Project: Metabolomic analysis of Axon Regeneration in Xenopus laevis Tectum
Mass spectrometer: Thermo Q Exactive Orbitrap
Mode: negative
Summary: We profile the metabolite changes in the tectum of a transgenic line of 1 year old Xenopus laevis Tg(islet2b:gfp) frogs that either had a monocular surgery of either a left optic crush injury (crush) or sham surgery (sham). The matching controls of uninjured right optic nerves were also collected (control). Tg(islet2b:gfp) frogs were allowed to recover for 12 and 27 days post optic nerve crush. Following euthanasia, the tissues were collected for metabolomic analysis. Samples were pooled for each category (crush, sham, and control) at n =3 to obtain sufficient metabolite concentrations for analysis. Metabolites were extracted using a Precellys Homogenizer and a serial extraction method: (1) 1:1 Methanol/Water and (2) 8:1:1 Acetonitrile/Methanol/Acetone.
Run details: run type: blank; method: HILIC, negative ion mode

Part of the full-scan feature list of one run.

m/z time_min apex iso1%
184.8860 4.21 2.9e3 -
217.8654 4.21 2.7e3 -
172.8296 4.21 2.5e3 -
131.0353 4.21 2.5e3 -
188.9712 4.21 2.1e3 -
315.8045 4.21 2.0e3 -
218.9632 4.21 1.9e3 -
125.8831 4.21 1.9e3 -
258.0564 4.21 1.8e3 -
160.7869 4.21 1.8e3 -
452.9235 4.21 1.6e3 -
199.7290 4.21 1.5e3 -
223.0835 4.21 1.4e3 -
162.7829 4.21 1.4e3 -
195.8151 4.25 1.7e4 -
107.9927 4.25 1.1e4 -
195.8064 4.25 1.1e4 -
132.8641 4.25 1.1e4 -
139.0010 4.25 1.0e4 -
231.8182 4.25 4.9e3 -
96.9589 4.25 3.2e3 -
122.8931 4.25 1.5e3 -
342.6807 4.25 1.3e3 -
87.7255 4.25 1.0e3 -
195.8056 4.29 1.7e4 -
193.9180 4.29 1.6e3 -
91.0042 4.33 7.1e3 -
316.8013 4.33 1.6e3 -
297.8693 4.40 1.4e3 -
199.8795 4.40 1.3e3 -
179.9022 4.43 1.5e4 -
173.0846 4.43 5.3e3 -
197.8813 4.43 2.8e3 -
450.6832 4.43 2.8e3 -
197.7915 4.43 2.3e3 -
195.7942 4.43 1.9e3 -
164.8318 4.43 1.8e3 -
197.8198 4.43 1.6e3 -
160.8955 4.43 1.5e3 -
197.8250 4.43 1.5e3 -
162.8935 4.43 1.2e3 -
195.8229 4.43 9.9e2 -
156.8948 4.43 8.5e2 -
148.9517 4.47 4.5e3 -
195.8059 4.50 1.5e4 -
84.9499 4.50 1.4e4 -
199.8100 4.50 7.5e3 -
495.7287 4.50 1.2e3 -
87.7229 4.50 1.1e3 -
160.8482 4.50 1.0e3 -
197.8028 4.53 1.9e4 -
160.8379 4.53 7.1e3 -
454.6769 4.53 6.5e3 -
91.0012 4.53 6.4e3 -
456.6740 4.53 4.0e3 -
432.5826 4.53 1.8e3 -
195.7992 4.53 1.5e3 -
195.7731 4.53 1.2e3 -
197.8140 4.57 6.8e3 -
195.8167 4.57 6.4e3 -
195.8484 4.57 1.4e3 -
197.7698 4.57 1.3e3 -
407.6608 4.57 1.1e3 -
208.8395 4.57 8.4e2 -
437.6877 4.60 1.9e4 -
415.6473 4.60 1.7e4 4
259.8165 4.60 1.6e4 -
195.8068 4.60 1.4e4 -
469.7129 4.60 1.4e4 8
180.9724 4.60 1.4e4 -
467.7158 4.60 1.3e4 -
189.9311 4.60 1.0e4 -
128.9586 4.60 9.5e3 -
445.6757 4.60 9.2e3 -
409.6563 4.60 7.9e3 -
199.8006 4.60 7.0e3 -
465.7190 4.60 5.5e3 -
452.6800 4.60 5.5e3 -
420.6027 4.60 4.9e3 -
473.7070 4.60 3.6e3 -
435.6920 4.60 2.5e3 -
434.5796 4.60 2.4e3 -
197.8450 4.60 2.0e3 -
475.7038 4.60 1.1e3 -
87.7250 4.60 1.1e3 -
199.7932 4.60 9.2e2 -
430.5858 4.60 9.0e2 -
226.9658 4.60 8.4e2 -
222.8539 4.60 6.2e2 -
102.9557 4.64 1.6e4 -
197.8125 4.64 1.4e4 -
195.8153 4.64 1.3e4 -
94.9239 4.64 9.8e3 -
416.6087 4.64 8.3e3 -
418.6057 4.64 7.9e3 -
105.0182 4.64 7.6e3 -
258.8192 4.64 3.4e3 -
256.8220 4.64 3.2e3 -
197.8154 4.64 2.7e3 -
414.6117 4.64 2.7e3 -
447.6728 4.64 2.5e3 -
422.5999 4.64 2.4e3 -
116.0028 4.64 2.4e3 -
261.8134 4.64 2.1e3 -
419.6416 4.64 2.0e3 -
217.8598 4.64 1.9e3 -
96.9209 4.64 1.7e3 -
436.5767 4.64 1.6e3 -
789.5230 4.64 1.5e3 -
440.6608 4.64 1.4e3 -
297.7439 4.64 1.3e3 -
154.9179 4.64 1.2e3 -
128.9982 4.64 1.1e3 -
117.9999 4.64 1.1e3 -
72.9418 4.64 1.0e3 -
92.0066 4.64 9.5e2 -
299.7409 4.64 8.3e2 -
124.8935 4.64 7.1e2 -
130.8741 4.64 6.1e2 -
493.7316 4.64 5.8e2 -
91.8758 4.69 1.1e3 -
217.8034 4.72 8.5e2 -
166.8358 4.77 1.4e3 -
308.7697 4.77 1.3e3 -
260.8162 4.77 1.3e3 -
290.7101 4.77 1.0e3 -
183.8890 4.77 8.2e2 -
182.8961 4.80 8.2e3 -
136.9088 4.80 4.5e3 -
204.9437 4.80 3.2e3 -
253.8269 4.80 2.4e3 -
145.9408 4.80 1.9e3 -
298.7408 4.80 1.7e3 -
142.9089 4.80 1.5e3 -
287.7151 4.80 1.1e3 -
296.7437 4.80 9.9e2 -
172.8704 4.80 9.6e2 -
159.8780 4.80 8.0e2 -
144.0343 4.80 7.2e2 -
122.8931 4.80 7.0e2 -
228.9628 4.80 6.3e2 -
159.8444 4.83 1.9e4 6
92.9268 4.83 1.6e4 -
94.9239 4.83 1.0e4 -
128.9586 4.83 9.3e3 -
146.9377 4.83 7.1e3 -
104.9527 4.83 6.8e3 -
265.8512 4.83 6.3e3 -
215.8682 4.83 4.9e3 -
316.9481 4.83 4.8e3 -
181.8992 4.83 4.3e3 -
164.8388 4.83 3.8e3 -
164.9266 4.83 3.7e3 -
160.9147 4.83 3.5e3 -
119.9459 4.83 3.3e3 -
192.9284 4.83 3.3e3 -
80.9731 4.83 3.3e3 -
237.8613 4.83 3.1e3 -
220.7975 4.83 3.0e3 -
108.9008 4.83 3.0e3 -
218.8004 4.83 2.6e3 -
196.9466 4.83 2.4e3 -
227.8324 4.83 2.0e3 -
166.8341 4.83 1.9e3 -
110.8979 4.83 1.7e3 -
346.6705 4.83 1.6e3 -
326.8302 4.83 1.4e3 -
70.9448 4.83 1.4e3 -
306.9195 4.83 1.4e3 -
233.9182 4.83 1.3e3 -
279.8668 4.83 1.3e3 -
219.8006 4.83 1.2e3 -
229.8840 4.83 1.2e3 -
81.9770 4.83 1.2e3 -
120.9267 4.83 1.1e3 -
288.7123 4.83 1.1e3 -
126.9793 4.83 1.1e3 -
249.8874 4.83 9.8e2 -
174.8676 4.83 9.3e2 -
231.8811 4.83 8.8e2 -
232.9322 4.83 8.5e2 -
212.8390 4.83 8.5e2 -
286.7884 4.83 8.4e2 -
127.8802 4.83 8.3e2 -
295.7469 4.83 8.1e2 -
208.8396 4.83 7.2e2 -
249.9639 4.83 6.9e2 -
196.9119 4.83 6.8e2 -
288.7855 4.83 6.4e2 -
90.9931 4.83 5.0e2 -
180.9725 4.86 1.8e4 -
150.8858 4.86 4.3e3 -
137.0082 4.86 3.8e3 -
267.8483 4.86 3.4e3 -
264.9348 4.86 2.7e3 -
244.0958 4.86 2.7e3 -
127.0002 4.86 2.0e3 -
219.8452 4.86 1.9e3 -
229.8295 4.86 1.5e3 -
452.9232 4.86 1.3e3 -
221.8422 4.86 1.2e3 -
256.9943 4.86 1.2e3 -
246.0928 4.86 1.1e3 -
193.9180 4.86 1.1e3 -
232.9146 4.86 9.8e2 -
400.9097 4.86 9.5e2 -
181.8381 4.86 9.5e2 -
188.9712 4.86 8.8e2 -
121.9430 4.86 8.7e2 -
277.7596 4.86 7.1e2 -
161.8749 4.86 6.7e2 -
182.8961 4.89 6.1e3 -
238.8581 4.89 3.7e3 -
298.8142 4.89 1.1e3 -
231.9211 4.89 1.1e3 -
245.9474 4.89 1.1e3 -
230.8265 4.89 9.6e2 -
316.8014 4.89 9.3e2 -
227.8943 4.89 7.2e2 -
130.9566 4.89 6.3e2 -
206.9442 4.89 5.5e2 -
162.8601 4.89 5.5e2 -
168.8569 4.89 5.4e2 -
336.8592 4.89 4.8e2 -
279.7567 4.89 4.2e2 -
144.9909 4.92 3.0e3 -
87.7270 4.92 9.0e2 -
87.7265 4.92 8.1e2 -
239.8584 4.95 1.9e3 -
789.5367 4.95 1.1e3 -
87.7275 4.95 8.2e2 -
267.9531 4.95 7.1e2 -
160.8625 4.95 6.3e2 -
87.7293 4.98 8.7e2 -
789.5498 4.98 8.0e2 -
182.9881 4.98 6.2e2 -
258.9848 4.98 6.2e2 -
164.9468 4.98 5.9e2 -
87.7250 4.98 5.9e2 -
87.7304 4.98 5.5e2 -
210.8420 5.00 1.3e3 -
281.8639 5.03 9.4e2 -
254.9057 5.03 8.0e2 -
295.8203 5.03 7.6e2 -
374.9069 5.03 6.1e2 -
278.7566 5.03 5.0e2 -
244.9854 5.06 3.1e3 -
294.9824 5.06 5.9e2 -
180.9724 5.09 1.8e4 -
192.9284 5.09 2.6e3 -
164.8388 5.09 2.3e3 -
296.8170 5.09 1.3e3 -
185.8651 5.09 6.5e2 -
91.8758 5.09 6.4e2 -
298.8877 5.09 6.1e2 -
122.8931 5.09 4.7e2 -
230.8998 5.11 1.2e3 -
158.9903 5.16 7.0e3 -
132.8668 5.19 7.1e3 -
82.9529 5.19 7.1e3 -
635.5948 5.19 4.5e2 -
993.4187 5.21 5.2e2 -
94.9893 5.27 8.3e2 -
297.8173 5.27 5.1e2 -
176.8888 5.27 4.4e2 -
104.9527 5.29 6.1e3 -
152.8828 5.29 4.2e3 -
162.9117 5.29 2.8e3 -
208.8449 5.29 1.5e3 -
142.9089 5.29 1.4e3 -
154.8799 5.29 1.4e3 -
87.7200 5.29 6.0e2 -
226.9658 5.29 6.0e2 -
121.9430 5.29 5.7e2 -
132.8669 5.33 1.9e4 -
102.9557 5.33 1.8e4 -
128.9586 5.33 1.0e4 -
248.8871 5.33 6.9e3 -
258.9161 5.33 6.7e3 -
105.0182 5.33 5.8e3 -
150.8858 5.33 5.3e3 -
146.9377 5.33 5.2e3 -
179.9021 5.33 4.8e3 -
204.9437 5.33 4.5e3 -
136.9088 5.33 4.1e3 -
128.8770 5.33 3.5e3 -
129.9748 5.33 3.5e3 -
184.8859 5.33 2.7e3 -
123.9010 5.33 2.6e3 -
257.9191 5.33 2.2e3 -
316.8747 5.33 2.1e3 -
218.8739 5.33 2.1e3 -
306.8461 5.33 2.1e3 -
118.9297 5.33 2.1e3 -
188.9326 5.33 2.0e3 -
332.9222 5.33 1.8e3 -
178.9037 5.33 1.4e3 -
170.8717 5.33 1.3e3 -
186.9177 5.33 1.2e3 -
276.8328 5.33 1.2e3 -
295.8203 5.33 1.2e3 -
288.7854 5.33 1.1e3 -
120.9268 5.33 1.1e3 -
421.2272 5.33 1.1e3 -
222.8679 5.33 1.0e3 -
298.8142 5.33 9.9e2 -
278.8299 5.33 9.7e2 -
270.7983 5.33 9.6e2 -
154.9179 5.33 9.5e2 -
206.9441 5.33 8.9e2 -
364.8046 5.33 6.2e2 -
127.8690 5.33 4.4e2 -
207.8364 5.41 1.2e4 -
132.8668 5.41 1.1e4 -
87.7268 5.43 7.1e2 -
128.9585 5.46 5.7e3 -
220.8709 5.46 2.3e3 -
208.9342 5.46 1.5e3 -
268.8012 5.46 1.4e3 -
254.9057 5.46 1.2e3 -
308.8431 5.46 9.8e2 -
260.9165 5.46 9.6e2 -
262.9030 5.46 9.2e2 -
125.8992 5.46 9.2e2 -
272.9319 5.46 8.6e2 -
266.8041 5.46 8.2e2 -
191.9284 5.46 7.2e2 -
210.9313 5.46 6.3e2 -
91.8758 5.46 6.3e2 -
127.0002 5.54 3.2e3 -
104.9527 5.56 5.1e3 -
789.5560 5.56 1.1e3 -
218.9630 5.59 7.1e2 -
789.5719 5.62 5.1e2 -
993.2858 5.64 4.5e2 -
90.9793 5.67 5.0e2 -
116.9714 5.67 3.5e2 -
102.9556 5.69 1.7e4 -
91.0256 5.69 3.6e2 -
466.9390 5.72 1.1e3 -
87.7288 5.72 8.9e2 -
340.9193 5.72 7.1e2 -
249.8873 5.72 4.6e2 -
170.9435 5.74 1.3e4 -
127.0002 5.74 4.9e3 -
374.9068 5.74 4.7e3 -
228.9027 5.74 4.4e3 -
172.9406 5.74 4.2e3 -
296.8905 5.74 3.7e3 -
114.9887 5.74 1.7e3 -
432.8655 5.74 1.6e3 -
310.9314 5.74 5.5e2 -
82.9706 5.85 5.7e3 -
388.9227 5.92 7.1e2 -
324.5740 5.92 2.9e2 -
190.9279 5.97 1.1e4 -
132.8668 5.97 7.6e3 -
128.9585 5.97 6.1e3 -
366.8751 5.97 1.0e3 -
320.9351 5.97 9.0e2 -
158.9777 5.97 6.9e2 -
534.9264 5.97 6.6e2 -
462.8791 5.97 6.2e2 -
116.9714 5.97 5.4e2 -
102.9556 6.00 1.9e4 -
170.9435 6.00 1.4e4 -
238.9316 6.00 1.3e4 -
316.9481 6.00 1.2e4 -
306.9194 6.00 6.0e3 -
384.9357 6.00 5.6e3 -
92.0058 6.00 5.3e3 -
127.0003 6.00 5.2e3 -
172.9406 6.00 4.4e3 -
240.9287 6.00 3.9e3 -
374.9068 6.00 3.7e3 -
173.0907 6.00 3.6e3 -
137.0082 6.00 3.6e3 -
189.9310 6.00 3.6e3 -
296.8906 6.00 3.1e3 -
194.9882 6.00 3.1e3 -
262.9764 6.00 3.0e3 -
330.9640 6.00 2.9e3 -
129.9748 6.00 2.7e3 -
82.9529 6.00 2.3e3 -
452.9232 6.00 2.2e3 -
442.8945 6.00 2.0e3 -
364.8779 6.00 1.9e3 -
332.9222 6.00 1.8e3 -
308.9165 6.00 1.7e3 -
376.9039 6.00 1.6e3 -
286.8618 6.00 1.3e3 -
510.8818 6.00 1.2e3 -
520.9107 6.00 1.1e3 -
500.8532 6.00 9.9e2 -
400.9097 6.00 9.4e2 -
466.9388 6.00 8.7e2 -
344.9795 6.00 7.0e2 -
188.9325 6.00 6.5e2 -
322.8933 6.00 6.5e2 -
140.9118 6.00 5.3e2 -
